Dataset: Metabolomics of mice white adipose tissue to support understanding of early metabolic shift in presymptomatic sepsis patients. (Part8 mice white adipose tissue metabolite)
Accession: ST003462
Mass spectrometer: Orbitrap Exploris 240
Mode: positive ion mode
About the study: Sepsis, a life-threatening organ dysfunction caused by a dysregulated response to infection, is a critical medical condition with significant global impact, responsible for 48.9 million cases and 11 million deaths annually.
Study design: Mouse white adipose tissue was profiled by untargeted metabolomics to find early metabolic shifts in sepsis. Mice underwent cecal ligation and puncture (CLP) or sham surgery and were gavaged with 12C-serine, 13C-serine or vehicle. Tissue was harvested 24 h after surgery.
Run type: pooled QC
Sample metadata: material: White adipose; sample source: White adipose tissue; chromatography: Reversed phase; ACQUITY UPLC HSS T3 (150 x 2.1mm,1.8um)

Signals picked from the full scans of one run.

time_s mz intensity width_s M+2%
388 245.186 1.0e6 3 -
389 388.254 6.8e6 3 3
390 458.309 1.0e6 3 -
390 227.175 3.3e6 3 -
390 263.142 1.1e6 3 -
392 265.155 4.8e6 3 -
395 432.280 4.1e6 3 -
395 304.166 9.6e5 3 -
396 245.186 3.1e6 3 -
397 331.989 9.0e5 3 -
397 401.287 1.1e6 3 -
399 476.306 4.7e6 3 -
399 328.223 1.0e6 2 -
400 240.080 1.7e6 3 -
400 584.638 1.1e6 3 -
401 238.099 7.5e8 3 32
401 207.057 8.3e6 3 32
401 220.088 3.6e6 3 35
401 125.016 3.3e6 3 -
401 179.062 2.8e6 3 27
401 828.959 1.3e6 3 -
401 127.013 1.1e6 3 -
401 430.243 8.1e6 3 -
401 686.158 1.9e6 3 -
401 245.186 1.6e6 3 -
401 685.907 1.3e6 3 -
402 221.111 1.8e7 3 4
402 224.084 2.0e6 3 -
403 520.333 2.9e6 3 -
404 357.215 1.0e6 3 -
406 279.170 2.3e6 3 -
406 564.359 2.0e6 3 -
408 249.127 1.9e6 3 -
410 608.386 1.2e6 3 -
410 170.118 4.0e6 3 -
410 279.170 3.8e6 3 -
410 210.110 1.7e6 3 -
412 172.133 2.4e6 5 -
412 226.141 1.3e6 4 -
412 155.107 1.2e6 5 -
412 194.115 9.5e5 3 -
414 159.065 5.6e6 3 -
414 236.113 4.1e6 3 -
414 267.132 2.2e6 3 -
414 200.128 1.6e6 3 -
415 217.107 9.7e6 3 -
415 245.186 3.5e6 3 -
416 350.208 2.1e6 3 -
416 502.786 1.5e6 3 -
416 276.181 1.2e6 3 -
418 626.596 9.7e5 3 -
420 826.852 4.7e6 3 -
420 763.326 4.0e6 3 -
420 763.402 3.9e6 3 -
420 826.935 3.7e6 3 -
420 763.249 3.2e6 3 -
420 826.769 2.8e6 3 -
420 763.479 2.7e6 3 -
420 826.686 2.4e6 3 -
420 763.172 2.2e6 3 -
420 901.928 1.8e6 3 -
420 763.633 1.8e6 3 -
420 902.019 1.7e6 3 -
420 827.184 1.7e6 3 -
420 708.875 1.6e6 3 -
420 902.110 1.6e6 3 -
420 901.838 1.5e6 3 -
420 708.803 1.5e6 3 -
420 827.268 1.4e6 3 -
420 763.096 1.4e6 3 -
420 320.207 1.4e6 3 -
420 902.201 1.3e6 3 -
420 709.089 1.2e6 3 -
420 901.747 1.1e6 3 -
420 344.254 9.7e5 3 -
420 763.709 9.5e5 4 -
420 763.556 2.2e6 3 -
420 708.947 1.4e6 3 -
420 709.018 1.1e6 3 -
420 826.603 1.1e6 3 -
420 763.787 1.0e6 3 -
420 535.804 9.2e5 3 -
421 113.060 9.9e5 3 -
422 529.330 1.4e6 3 -
422 445.288 9.2e5 3 -
426 259.202 1.9e6 4 -
427 241.204 2.6e6 3 -
428 352.160 2.4e7 3 3
428 275.113 1.3e7 3 -
428 357.116 4.9e6 3 -
428 159.065 2.3e6 5 -
428 219.138 9.1e5 3 -
430 321.131 1.1e6 3 -
430 209.201 6.7e6 3 -
433 251.185 2.5e6 5 -
433 218.211 4.2e6 3 -
433 293.186 1.5e6 3 -
435 183.078 3.4e6 3 -
435 155.047 1.3e6 3 -
435 177.112 1.1e6 3 -
435 103.039 1.0e6 3 -
435 199.094 9.2e5 3 -
436 161.096 2.7e6 3 -
436 181.071 1.0e6 5 -
437 163.060 9.7e5 5 -
437 225.043 3.5e6 3 -
437 231.207 1.9e6 3 -
437 211.094 1.2e6 3 -
437 265.035 9.7e5 3 -
438 367.238 2.3e6 3 -
439 163.133 1.4e7 3 -
439 107.070 6.0e6 3 -
439 89.060 4.3e6 3 -
439 172.133 2.2e6 3 -
439 227.125 1.8e6 3 -
439 101.096 1.5e6 3 -
439 155.107 1.1e6 5 -
442 198.149 1.1e6 3 -
442 171.149 3.0e7 3 -
442 89.071 1.5e6 3 -
442 177.127 9.5e5 3 -
443 200.164 5.2e6 3 -
443 322.210 4.2e6 3 -
443 300.228 3.3e6 3 -
443 254.173 2.6e6 3 -
443 255.207 2.5e6 3 -
443 183.138 1.0e6 3 -
443 207.159 9.8e5 3 -
444 225.043 2.4e6 4 -
444 222.146 1.7e6 3 -
444 95.085 1.0e6 3 -
444 265.035 8.9e5 3 -
444 289.212 1.2e6 3 -
444 627.445 1.0e6 3 -
444 746.930 9.8e5 3 -
446 350.181 1.9e6 3 -
446 355.137 9.6e5 3 -
446 767.064 1.0e6 3 -
446 796.450 1.0e6 3 -
448 309.227 1.7e6 5 -
450 771.036 6.8e6 3 -
450 770.836 5.8e6 3 -
450 771.237 5.2e6 3 -
450 642.698 4.9e6 3 -
450 642.531 4.0e6 3 -
450 771.438 3.1e6 3 -
450 642.364 2.5e6 3 -
450 770.636 2.5e6 3 -
450 643.032 2.3e6 3 -
450 703.635 1.7e6 5 -
450 703.385 9.3e5 3 -
452 187.126 9.6e6 3 -
453 212.164 1.2e6 3 -
454 236.072 2.3e6 3 -
454 214.090 1.0e7 3 -
454 158.027 2.0e6 3 -
455 214.180 2.1e6 3 -
455 268.188 9.0e5 3 -
455 236.162 8.9e5 3 -
456 364.197 7.4e6 3 -
456 369.152 3.0e6 3 -
456 287.149 2.0e6 3 -
456 347.170 1.0e6 3 -
456 207.138 2.6e6 3 -
456 247.130 1.1e6 2 -
457 221.117 2.0e6 3 -
457 203.128 1.4e6 3 -
458 181.122 9.5e5 3 -
459 246.243 6.0e6 3 -
459 381.254 1.1e6 3 -
460 683.545 4.3e6 3 -
460 820.053 3.6e6 3 -
460 683.378 3.4e6 3 -
460 819.852 3.0e6 3 -
460 820.253 2.9e6 3 -
460 223.133 2.9e6 3 -
460 683.879 2.6e6 3 -
460 87.044 2.6e6 3 -
460 683.211 1.7e6 3 -
460 820.454 1.7e6 3 -
460 205.143 1.5e6 3 -
460 819.651 1.3e6 3 -
460 205.122 1.3e6 3 -
460 820.653 1.1e6 3 -
460 332.161 2.7e6 3 -
460 257.222 1.4e6 3 -
461 163.075 1.1e6 3 -
461 384.296 1.1e6 4 -
462 259.238 1.9e6 3 -
463 217.122 1.9e6 3 -
463 266.173 1.8e6 3 -
464 226.180 1.2e7 3 -
464 244.191 4.8e6 3 -
464 299.062 3.2e6 3 -
464 251.128 2.2e6 4 -
464 233.117 2.1e6 5 -
464 339.054 1.1e6 3 -
464 221.117 1.0e6 3 -
464 378.212 1.3e6 3 -
464 495.224 1.3e6 3 -
